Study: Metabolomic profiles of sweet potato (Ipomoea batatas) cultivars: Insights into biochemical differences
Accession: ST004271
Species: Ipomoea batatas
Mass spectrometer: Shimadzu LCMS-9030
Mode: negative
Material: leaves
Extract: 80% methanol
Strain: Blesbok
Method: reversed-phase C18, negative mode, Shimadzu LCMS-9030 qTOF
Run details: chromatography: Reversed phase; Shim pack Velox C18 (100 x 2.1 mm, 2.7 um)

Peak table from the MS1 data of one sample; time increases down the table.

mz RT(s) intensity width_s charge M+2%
766.3955 374 1.1e3 15 - -
416.1500 374 1.0e3 6 - -
807.5152 374 9.6e2 2 - -
758.2846 374 9.3e2 16 - -
721.6744 374 3.4e3 6 - -
807.4543 374 2.9e3 6 - -
724.8662 374 1.2e3 7 - -
719.1983 374 9.3e2 1 - -
677.1581 374 9.2e2 5 3 -
724.0376 375 1.5e3 7 - -
724.9474 375 1.3e3 5 2 -
724.9891 375 1.2e3 8 - -
713.2855 375 9.9e2 5 - -
789.5311 375 9.9e2 1 - -
721.8708 375 2.2e3 2 3 -
397.0504 375 1.8e3 1 - -
758.3469 375 1.6e3 16 - -
277.1536 375 1.2e3 3 - -
776.2895 375 3.7e3 16 - -
723.8321 375 2.5e3 14 - -
723.7659 375 2.1e3 3 3 -
722.4625 375 1.9e3 5 - -
721.8990 375 3.7e3 6 - -
781.3234 375 1.7e3 17 - -
724.5189 375 1.5e3 4 - -
676.3125 375 1.1e3 2 - -
778.2900 375 1.5e3 18 - -
721.2297 375 1.4e3 2 - -
675.2877 375 1.3e3 4 - -
677.1287 375 1.1e3 2 - -
676.0920 375 1.0e3 1 - -
983.5612 375 9.2e2 4 - -
676.4782 376 1.4e3 4 - -
675.9073 376 9.7e2 5 - -
723.7425 376 3.5e3 6 - -
808.4454 376 1.5e3 2 - -
397.0397 376 1.7e3 2 - -
725.4960 376 1.4e3 6 - -
713.4986 376 2.0e3 3 - -
675.5687 376 1.2e3 2 - -
713.4842 377 2.2e3 6 - -
676.6285 377 1.2e3 4 - -
789.4974 377 1.7e3 1 - -
858.3454 377 1.3e3 17 - -
809.4481 377 1.1e3 3 - -
712.4963 377 1.6e3 2 - -
792.3631 377 1.2e3 11 - -
675.2378 377 1.2e3 2 - -
753.2192 377 1.1e3 5 - -
703.2275 377 2.4e3 4 - -
789.1744 377 1.8e3 4 - -
676.2031 377 1.0e3 1 - -
295.2280 378 2.2e3 4 - -
790.1756 378 1.5e3 5 - -
777.2874 378 3.8e3 17 - -
721.2400 378 1.6e3 2 - -
807.4752 378 3.4e3 1 1 -
675.2640 378 1.7e3 3 - -
775.3452 378 1.4e3 16 - -
789.5154 378 1.1e3 2 - -
675.4920 379 1.7e3 2 - -
780.3293 379 1.5e3 17 - -
545.2977 379 1.5e3 3 - -
547.2698 379 1.2e3 2 - -
704.2306 379 1.2e3 6 1 -
807.4933 379 2.2e3 4 - -
857.3418 379 2.9e3 17 - -
793.4493 379 1.8e3 1 - -
811.3233 379 1.4e3 16 - -
809.4671 379 1.3e3 4 - -
713.4718 379 1.4e3 1 - -
724.2946 380 2.7e3 1 - -
712.1775 380 9.8e2 2 - -
515.2634 380 9.5e2 11 - -
787.3505 380 1.9e3 16 - -
675.2156 380 1.5e3 1 - -
724.4885 380 3.1e3 1 - -
806.3233 380 2.4e3 16 - -
397.0473 380 2.1e3 5 - -
675.9889 380 1.8e3 2 - -
713.0610 380 1.1e3 3 - -
722.9670 380 3.7e3 14 - -
722.8129 380 3.2e3 6 2 -
808.4901 380 1.6e3 2 - -
676.2817 380 1.3e3 4 - -
725.0332 380 1.1e3 8 - -
676.0890 380 9.6e2 4 - -
792.3054 380 9.5e2 16 - -
675.6265 381 1.8e3 1 1 32
711.9845 381 1.1e3 2 - -
676.9092 381 9.6e2 6 - -
722.7479 381 3.2e3 5 - -
721.7162 381 3.1e3 3 - -
724.9883 381 1.9e3 5 - -
723.7637 381 1.7e3 4 1 -
676.5335 381 1.6e3 2 2 -
677.1322 381 9.7e2 2 - -
723.4791 381 3.0e3 6 - -
808.4488 381 2.1e3 4 - -
722.4627 381 1.9e3 4 - -
711.4641 381 1.3e3 3 - -
723.9417 381 1.2e3 7 - -
725.3244 381 1.1e3 4 - -
717.9450 381 9.4e2 3 - -
724.5767 381 9.3e2 5 - -
443.1414 381 3.8e3 6 1 -
739.3605 381 3.7e3 15 - -
722.8752 381 2.9e3 6 - -
723.7925 381 2.3e3 9 1 -
675.2562 381 1.6e3 5 - -
712.5141 381 1.4e3 6 - -
714.4813 381 1.3e3 4 - -
721.8361 381 3.8e3 4 - -
676.5105 381 3.6e3 1 - -
722.7800 381 3.5e3 6 - -
723.9071 381 2.1e3 3 - -
712.4685 381 1.9e3 4 - -
796.3034 381 1.8e3 17 - -
721.2663 381 1.6e3 3 - -
678.3705 382 2.9e3 8 - -
722.9058 382 2.6e3 4 - -
721.2100 382 1.9e3 1 - -
715.4424 382 9.7e2 2 - -
726.0012 382 9.3e2 5 - -
723.7426 382 3.3e3 7 - -
722.8421 382 2.6e3 6 - -
676.2499 382 1.4e3 2 - -
676.0011 382 1.2e3 2 - -
721.2934 382 2.9e3 3 - -
398.1389 382 2.0e3 14 1 -
723.8711 382 1.9e3 6 - -
789.5138 382 1.7e3 2 - -
711.5193 382 1.4e3 2 - -
675.6495 382 1.3e3 2 - -
277.1573 382 1.1e3 2 - -
713.4646 383 9.8e2 4 - -
723.6121 383 2.5e3 7 - -
675.4898 383 2.1e3 4 - -
445.2601 383 1.6e3 8 - -
676.1196 383 1.4e3 1 - -
808.5299 383 1.2e3 4 - -
711.4841 383 2.9e3 6 - -
779.2843 383 1.6e3 17 - -
677.0084 383 1.3e3 1 - -
724.1320 383 1.0e3 5 - -
563.2545 384 2.9e3 15 1 -
807.4928 384 2.1e3 4 - -
676.5179 384 2.0e3 1 - -
711.4690 384 1.9e3 2 - -
808.4626 384 3.0e3 2 - -
721.2282 384 1.3e3 2 - -
676.2672 384 1.1e3 2 - -
791.3027 384 2.4e3 17 - -
713.4793 384 1.8e3 1 - -
397.0408 384 1.7e3 2 - -
725.6044 384 9.6e2 4 - -
713.5251 384 9.1e2 8 - -
675.6220 384 9.5e2 1 - -
724.2038 385 2.6e3 8 1 -
794.4304 385 1.0e3 4 - -
807.4768 385 3.7e3 1 - -
477.2860 385 1.5e3 8 - -
805.1694 385 9.8e2 5 - -
576.2576 385 3.6e3 10 - -
822.1868 385 1.3e3 5 - -
721.7407 385 1.2e3 2 - -
711.5186 385 1.1e3 2 - -
447.2753 385 9.9e2 6 - -
721.6555 386 1.3e3 2 - -
721.8720 386 1.3e3 2 - -
713.5098 386 9.8e2 1 - -
808.4759 386 2.0e3 1 - -
551.2546 387 1.9e3 3 1 -
736.2414 387 1.3e3 7 - -
722.6036 387 1.9e3 2 - -
627.2129 387 1.9e3 4 - -
724.5196 387 1.2e3 2 - -
722.0133 387 2.5e3 2 - -
721.9876 387 1.5e3 2 - -
721.9418 387 1.3e3 2 - -
722.7953 387 1.2e3 2 - -
675.4918 387 1.1e3 2 - -
337.1432 387 2.0e3 2 - -
723.1593 387 1.6e3 2 - -
722.7411 387 1.2e3 1 - -
783.2303 388 3.4e3 6 - -
549.4210 388 2.5e3 1 - -
723.2021 388 2.5e3 1 - -
527.4167 388 1.9e3 2 - -
596.2812 388 1.5e3 7 - -
301.1661 388 1.4e3 4 - -
941.5183 388 1.3e3 4 - -
785.2307 388 1.3e3 7 - -
722.3221 388 1.0e3 4 3 -
559.5596 388 1.7e3 1 - -
560.6695 388 1.3e3 1 - -
784.2331 388 2.0e3 7 - -
721.6613 389 1.6e3 1 - -
651.3616 389 1.0e3 5 - -
685.2890 389 1.3e3 7 1 -
